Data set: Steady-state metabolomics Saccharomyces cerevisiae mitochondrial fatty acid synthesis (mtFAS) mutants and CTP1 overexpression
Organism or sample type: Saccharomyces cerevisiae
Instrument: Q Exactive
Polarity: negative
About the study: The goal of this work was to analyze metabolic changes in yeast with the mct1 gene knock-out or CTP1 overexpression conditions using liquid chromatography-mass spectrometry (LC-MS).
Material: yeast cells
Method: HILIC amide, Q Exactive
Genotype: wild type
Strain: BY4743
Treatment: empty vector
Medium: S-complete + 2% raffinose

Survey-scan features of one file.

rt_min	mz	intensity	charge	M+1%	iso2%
2.60	90.010	2.9e7	-	-	-
2.63	116.929	1.6e7	-	-	-
2.64	90.010	3.0e7	-	-	-
2.64	172.063	2.8e7	-	-	-
2.64	122.036	1.5e7	1	6	-
2.64	92.026	1.4e7	-	-	-
2.64	116.026	1.3e7	-	-	-
2.67	106.043	3.5e7	-	-	-
2.70	106.041	8.3e8	1	4	1
2.70	107.037	1.3e8	1	5	-
2.70	83.025	7.9e7	1	4	-
2.70	131.037	7.6e7	1	6	1
2.70	145.052	5.9e7	1	7	-
2.70	121.052	4.5e7	-	-	-
2.70	118.042	4.2e7	1	6	-
2.70	146.036	1.9e7	-	-	-
2.70	213.090	1.5e7	-	-	-
2.72	241.073	1.5e7	1	9	-
2.73	163.062	1.5e8	1	7	1
2.73	333.111	4.0e7	1	18	34
2.75	297.134	6.5e8	1	16	2
2.75	273.090	3.2e7	1	17	-
2.75	343.140	3.2e7	1	20	-
2.75	340.140	1.9e7	1	18	-
2.76	109.041	2.5e7	-	-	-
2.80	91.030	2.7e7	-	-	-
2.82	134.895	1.3e7	-	-	-
2.82	83.025	5.4e7	-	-	-
2.86	83.025	5.6e7	-	-	-
2.86	131.037	4.1e7	1	7	-
2.86	109.041	2.9e7	-	-	-
2.86	134.036	2.1e7	-	-	-
2.86	133.052	1.9e7	-	-	-
2.86	90.010	1.8e7	1	4	-
2.88	134.048	1.4e7	-	-	-
2.91	83.025	5.1e7	-	-	-
2.93	134.048	1.2e7	-	-	-
2.97	134.895	1.3e7	-	-	-
2.98	90.010	1.9e7	-	-	-
3.04	83.025	5.4e7	-	-	-
3.04	90.010	1.7e7	-	-	-
3.08	83.025	4.8e7	-	-	-
3.11	83.025	4.8e7	-	-	-
3.14	106.041	4.0e8	-	-	-
3.14	124.052	1.4e7	1	7	-
3.21	133.052	1.2e7	-	-	-
3.23	134.895	1.3e7	-	-	-
3.25	134.048	7.9e7	1	5	-
3.25	296.082	2.2e7	1	14	-
3.26	90.010	1.5e7	-	-	-
3.30	134.895	1.2e7	-	-	-
3.36	106.041	3.5e8	-	-	-
3.36	83.025	4.2e7	-	-	-
3.36	109.041	3.0e7	1	6	-
3.36	105.046	1.5e7	1	9	-
3.36	124.052	1.4e7	-	-	-
3.45	83.025	3.8e7	-	-	-
3.49	106.041	5.1e8	-	-	-
3.49	83.025	6.9e7	1	3	-
3.49	91.030	2.9e7	-	-	-
3.49	124.052	1.6e7	-	-	-
3.49	90.010	1.5e7	1	5	-
3.53	134.895	1.9e7	-	-	-
3.57	106.041	6.4e8	-	-	-
3.57	107.037	6.9e7	-	-	-
3.57	146.036	1.6e7	-	-	-
3.59	134.895	1.5e7	-	-	-
3.60	120.057	3.5e7	-	-	-
3.60	90.010	1.8e7	-	-	-
3.60	122.036	1.3e7	-	-	-
3.67	134.895	3.0e7	-	-	-
3.72	106.041	5.4e8	-	-	-
3.72	83.025	5.6e7	1	4	-
3.72	134.895	2.5e7	-	-	-
3.75	109.041	2.1e7	-	-	-
3.76	134.895	4.5e7	-	-	-
3.76	136.892	1.4e7	-	-	-
3.76	168.067	1.2e7	-	-	-
3.78	107.037	5.5e7	-	-	-
3.78	83.025	5.3e7	-	-	-
3.78	131.037	4.0e7	-	-	-
3.78	109.041	2.4e7	-	-	-
3.78	90.010	1.6e7	1	5	-
3.83	106.041	4.4e8	-	-	-
3.85	134.895	3.8e7	-	-	-
3.85	168.067	1.6e7	1	8	-
3.85	150.056	1.2e7	-	-	-
3.87	91.030	2.1e7	-	-	-
3.87	83.025	5.0e7	-	-	-
3.91	91.030	2.1e7	-	-	-
3.92	136.041	1.7e7	-	-	-
3.95	134.895	5.5e7	-	-	-
3.95	136.892	1.6e7	-	-	-
3.96	83.025	5.4e7	1	3	-
3.97	107.037	5.8e7	1	5	-
3.97	107.045	2.3e7	-	-	-
3.97	109.041	2.0e7	-	-	-
3.97	91.030	2.0e7	-	-	-
3.97	92.026	1.4e7	-	-	-
3.98	83.025	4.6e7	1	4	-
3.98	90.010	1.6e7	1	6	7
4.02	134.895	4.7e7	-	-	-
4.02	136.892	1.4e7	-	-	-
4.09	134.895	2.5e7	-	-	-
4.11	83.025	5.5e7	-	-	-
4.11	133.052	1.9e7	-	-	-
4.18	134.895	6.0e7	-	-	-
4.18	136.892	1.8e7	-	-	-
4.21	106.041	5.0e8	-	-	-
4.21	83.025	5.3e7	-	-	-
4.24	106.041	5.4e8	-	-	-
4.24	83.025	5.3e7	-	-	-
4.27	109.041	1.8e7	-	-	-
4.28	134.895	3.2e7	-	-	-
4.28	251.079	1.7e7	1	11	-
4.31	83.025	5.0e7	1	3	-
4.32	106.041	4.7e8	1	5	1
4.32	107.037	6.7e7	1	4	29
4.32	121.052	3.4e7	-	-	-
4.32	91.030	1.9e7	-	-	-
4.32	136.052	1.2e7	-	-	-
4.33	134.895	4.8e7	-	-	-
4.33	251.079	2.6e7	1	11	-
4.33	136.892	1.5e7	-	-	-
4.37	134.895	4.0e7	-	-	-
4.37	136.892	1.3e7	-	-	-
4.37	106.041	5.3e8	-	-	-
4.42	556.318	1.7e7	1	31	-
4.44	83.025	4.0e7	-	-	-
4.44	106.041	4.0e8	-	-	-
4.46	130.041	4.3e7	1	8	7
4.46	83.025	4.3e7	1	4	-
4.46	132.057	3.7e7	1	8	-
4.46	157.052	3.4e7	-	-	-
4.46	118.042	2.9e7	-	-	-
4.46	171.068	2.9e7	1	9	-
4.46	159.068	2.5e7	1	9	-
4.46	133.052	2.4e7	-	-	-
4.46	172.063	1.9e7	-	-	-
4.46	186.079	1.7e7	1	12	7
4.46	90.010	1.6e7	-	-	-
4.46	147.068	1.6e7	1	10	-
4.46	144.057	1.5e7	-	-	-
4.46	148.052	1.5e7	-	-	-
4.46	198.079	1.4e7	1	13	-
4.46	116.026	1.4e7	-	-	-
4.46	213.090	1.2e7	-	-	-
4.46	131.037	4.4e7	1	7	1
4.46	145.052	4.3e7	-	-	-
4.46	225.090	1.3e7	-	-	-
4.47	134.895	2.3e7	-	-	-
4.50	107.045	2.1e7	-	-	-
4.53	83.025	4.5e7	-	-	-
4.55	134.895	4.5e7	-	-	-
4.55	251.079	3.4e7	-	-	-
4.55	152.003	1.7e7	-	-	-
4.55	136.892	1.5e7	-	-	-
4.55	243.064	1.2e7	-	-	-
4.62	134.895	5.2e7	-	-	-
4.62	136.892	1.6e7	-	-	-
4.62	83.025	3.9e7	-	-	-
4.71	152.003	1.3e8	1	3	4
4.71	134.895	7.9e7	-	-	-
4.71	124.992	3.9e7	1	2	4
4.71	136.892	2.4e7	-	-	-
4.74	133.052	2.0e7	-	-	-
4.75	528.287	4.9e7	1	25	32
4.75	478.294	3.4e7	1	25	4
4.77	83.025	6.0e7	1	3	-
4.78	109.041	2.0e7	-	-	-
4.79	134.895	2.5e7	-	-	-
4.80	90.010	2.5e7	-	-	-
4.83	134.895	3.1e7	-	-	-
4.88	134.895	1.9e7	-	-	-
4.88	107.037	7.5e7	1	4	-
4.88	146.036	1.6e7	-	-	-
4.91	106.041	5.4e8	-	-	-
4.91	83.025	5.3e7	1	3	-
4.91	118.041	3.1e7	-	-	-
4.91	90.010	1.9e7	-	-	-
4.93	109.041	2.0e7	-	-	-
4.94	134.051	2.0e7	-	-	-
4.99	134.051	2.8e7	-	-	-
4.99	552.331	2.0e7	1	33	-
5.00	109.041	2.0e7	-	-	-
5.00	134.895	1.7e7	-	-	-
5.03	83.025	4.8e7	-	-	-
5.04	538.315	1.5e7	-	-	-
5.05	134.895	1.4e7	-	-	-
5.12	116.026	1.3e7	-	-	-
5.13	91.030	2.2e7	-	-	-
5.14	107.037	8.2e7	1	5	24
5.14	131.037	5.4e7	1	6	-
5.14	121.052	3.6e7	1	5	-
5.14	118.041	3.5e7	1	6	-
5.14	107.045	3.0e7	-	-	-
5.14	90.010	2.0e7	-	-	-
5.14	146.036	1.7e7	-	-	-
5.14	122.036	1.4e7	-	-	-
5.16	134.895	2.0e7	-	-	-
5.18	134.048	4.5e8	1	6	-
5.22	91.030	1.8e7	-	-	-
5.22	83.025	5.4e7	-	-	-
5.23	134.895	2.3e7	-	-	-
5.25	134.036	1.4e7	-	-	-
5.26	134.051	2.4e7	-	-	-
5.27	109.041	1.9e7	-	-	-
5.27	91.030	1.9e7	-	-	-
5.28	134.895	1.5e7	-	-	-
5.28	279.039	1.4e7	-	-	-
5.30	134.895	1.7e7	-	-	-
5.30	279.039	1.2e7	-	-	-
5.32	92.026	3.5e7	-	-	-
5.32	134.895	2.4e7	-	-	-
5.35	109.041	2.0e7	-	-	-
5.36	528.287	1.3e7	1	27	-
5.37	136.035	2.3e7	-	-	-
5.39	83.025	5.3e7	1	4	-
5.41	92.026	4.2e7	-	-	-
5.41	109.041	1.9e7	-	-	-
5.45	279.039	1.6e7	-	-	-
5.45	134.895	1.5e7	-	-	-
5.45	552.331	2.4e7	1	30	-
5.45	243.062	2.3e7	-	-	-
5.48	134.895	1.3e7	-	-	-
5.50	134.895	2.6e7	-	-	-
5.50	279.039	1.6e7	1	10	37
5.50	234.957	1.4e7	-	-	-
5.50	109.041	1.7e7	-	-	-
5.51	83.025	4.6e7	-	-	-
5.51	133.052	1.3e7	-	-	-
5.53	135.032	4.9e8	-	-	-
5.55	106.041	5.1e8	-	-	-
5.55	107.037	7.9e7	-	-	-
5.55	131.037	5.1e7	-	-	-
5.55	146.036	1.8e7	1	8	3
5.56	134.036	1.6e7	-	-	-
5.56	133.052	1.2e7	-	-	-
5.57	134.895	1.3e7	-	-	-
5.57	83.025	5.6e7	-	-	-
5.57	90.010	1.7e7	-	-	-
5.57	109.041	1.7e7	-	-	-
5.57	133.052	1.3e7	1	10	-
5.59	628.349	4.7e7	1	35	7
5.59	92.026	4.4e7	-	-	-
5.59	136.035	2.4e7	-	-	-
5.59	535.316	2.1e7	1	28	-
5.60	91.030	1.6e7	-	-	-
5.60	133.053	1.3e7	-	-	-
5.60	135.035	2.7e7	-	-	-
5.62	279.039	1.4e7	-	-	-
5.66	134.895	1.5e7	-	-	-
5.66	234.957	1.2e7	-	-	-
5.67	552.331	1.9e7	1	33	-
5.71	83.025	4.4e7	1	4	-
5.71	107.037	4.3e7	-	-	-
5.71	131.037	3.5e7	1	6	-
5.71	145.052	3.4e7	-	-	-
5.71	121.052	2.6e7	-	-	-
5.71	118.041	2.6e7	-	-	-
5.71	107.045	2.0e7	-	-	-
5.71	90.010	1.4e7	1	5	-
5.71	146.036	1.3e7	1	7	-
5.72	133.052	1.3e7	1	6	-
5.75	134.895	1.5e7	-	-	-
5.78	83.025	4.1e7	-	-	-
5.78	109.041	2.8e7	1	5	-
5.79	83.025	3.5e7	-	-	-
5.79	91.030	2.5e7	-	-	-
5.79	133.052	1.5e7	-	-	-
5.79	105.046	1.4e7	-	-	-
5.80	134.895	1.2e7	-	-	-
5.85	450.263	1.7e8	1	23	-
5.85	134.048	5.1e7	1	5	-
5.91	83.025	2.4e7	-	-	-
5.94	134.895	1.7e7	-	-	-
5.96	134.895	1.9e7	-	-	-
5.99	522.284	2.0e7	1	29	5
6.02	109.041	1.7e7	-	-	-
6.02	83.025	1.2e7	1	4	2
6.03	494.253	5.9e7	1	24	2
6.03	597.305	1.5e7	1	26	6
6.06	106.041	3.6e7	1	4	-
6.07	494.253	3.0e7	1	25	2
6.07	569.274	2.8e7	1	27	-
6.07	571.290	1.9e7	1	27	6
6.07	134.895	1.3e7	-	-	-
6.11	106.042	2.6e7	-	-	-
6.12	134.895	1.8e7	-	-	-
6.15	106.041	1.2e7	1	6	1
6.16	134.895	1.5e7	1	1	32
6.17	111.020	2.3e7	-	-	-
6.23	111.020	1.8e8	1	3	-
6.23	155.010	1.3e8	1	5	1
6.25	254.935	3.3e7	-	-	-
6.28	111.020	1.2e8	1	4	-
6.28	155.010	8.6e7	1	5	1
6.28	254.935	1.8e7	-	-	-
6.37	111.020	2.7e7	1	4	-
6.37	155.010	1.4e7	1	5	1
6.37	134.895	1.3e7	-	-	-
6.49	267.074	2.2e7	-	-	-
6.59	188.093	7.6e7	1	9	1
6.67	218.104	6.1e7	1	9	1
6.75	172.062	1.3e7	1	9	-
6.76	160.062	2.5e7	1	8	1
6.81	132.868	1.4e7	-	-	-
6.86	116.051	1.6e7	1	12	-
6.87	147.046	7.1e7	1	10	-
6.87	164.072	5.2e8	1	11	-
6.87	203.083	5.0e8	1	13	-
6.87	116.051	1.7e7	1	11	3
6.88	337.040	1.8e7	1	12	-
6.88	159.093	1.2e7	-	-	-
6.91	256.951	5.4e7	-	-	-
6.91	238.940	1.8e7	-	-	-
6.91	114.020	1.2e7	-	-	-
6.92	157.026	3.7e8	1	6	1
6.92	113.036	3.4e8	1	5	-
6.92	315.058	1.3e7	1	11	-
6.97	128.036	7.4e8	1	6	1
6.98	248.078	3.5e7	1	12	-
6.98	315.050	1.8e7	1	12	44
6.99	199.038	1.5e8	1	6	-
6.99	298.963	1.4e7	-	-	-
7.01	111.020	2.5e7	-	-	-
7.02	158.083	2.2e7	-	-	-
7.02	130.088	2.5e9	-	-	-
7.02	175.061	6.2e7	1	9	-
7.02	134.895	1.3e7	-	-	-
7.02	227.961	2.6e7	-	-	-
7.03	115.921	1.3e7	-	-	-
7.03	448.196	4.1e7	1	22	39
7.04	130.088	2.6e9	1	5	-
7.04	153.031	2.2e7	1	7	-
7.04	131.095	1.6e7	-	-	-
7.04	243.062	7.8e7	1	11	-
7.05	283.164	1.2e7	-	-	-
7.07	116.929	1.5e7	-	-	-
7.11	130.088	1.2e9	-	-	-
7.23	282.084	1.9e7	-	-	-
7.27	130.088	6.2e8	-	-	-
7.36	157.026	4.0e7	1	5	2
7.36	113.036	4.1e7	-	-	-
7.40	89.025	2.2e7	-	-	-
7.48	89.025	3.9e7	-	-	-
7.51	143.035	1.2e7	-	-	-
7.51	148.044	9.4e7	1	4	5
7.52	179.056	5.7e7	-	-	-
7.52	328.107	2.9e7	-	-	-
7.53	89.025	4.6e7	-	-	-
7.54	161.046	1.4e7	1	8	-
7.54	71.014	2.0e7	-	-	-
7.57	89.025	4.3e7	-	-	-
7.57	113.025	2.5e7	-	-	-
7.58	308.099	1.3e8	-	-	-
7.58	227.961	1.2e7	1	3	-
7.61	128.036	1.0e9	1	5	-
7.61	71.014	2.0e7	1	5	-
7.61	309.102	1.6e7	1	16	3
7.69	199.038	5.9e7	1	6	-
7.69	116.929	1.2e7	-	-	-
7.69	215.033	3.4e7	-	-	-
7.69	217.030	1.2e7	1	8	-
7.73	71.014	1.7e7	-	-	-
7.75	89.025	3.2e7	-	-	-
7.76	71.014	1.5e7	-	-	-
7.89	367.105	3.1e7	-	-	-
7.93	399.096	2.0e7	1	20	6
7.93	383.123	1.3e7	1	23	-
7.94	180.067	3.7e8	1	10	1
7.94	163.040	1.6e7	1	11	-
7.94	187.073	1.3e7	1	9	-
8.00	124.008	5.9e7	1	3	5
8.05	117.075	1.2e7	-	-	-
8.05	195.045	1.2e7	-	-	-
8.08	116.072	2.3e8	-	-	-
8.11	196.073	3.1e7	1	8	-
8.12	175.062	6.0e7	-	-	-
8.14	187.098	1.9e7	-	-	-
8.23	134.895	1.3e7	-	-	-
8.34	181.072	3.0e7	-	-	-
8.37	114.056	3.2e8	-	-	-
8.40	115.060	1.4e7	-	-	-
8.44	229.048	2.0e7	1	7	-
9.13	73.029	1.5e7	-	-	-
9.18	73.029	1.8e7	-	-	-
9.31	73.029	2.3e7	1	1	-
9.34	117.020	9.8e7	-	-	-
9.34	73.029	2.6e7	1	4	-
9.41	73.029	2.3e7	1	0	-
9.47	73.029	1.8e7	-	-	-
9.60	73.029	1.9e7	-	-	-
9.62	73.029	2.0e7	-	-	-
9.72	187.109	8.7e7	1	9	1
9.73	188.057	2.2e7	-	-	-
9.77	88.041	7.6e7	-	-	-
9.91	88.041	3.8e7	1	1	-
9.94	74.025	2.0e7	-	-	-
9.95	72.009	1.2e7	-	-	-
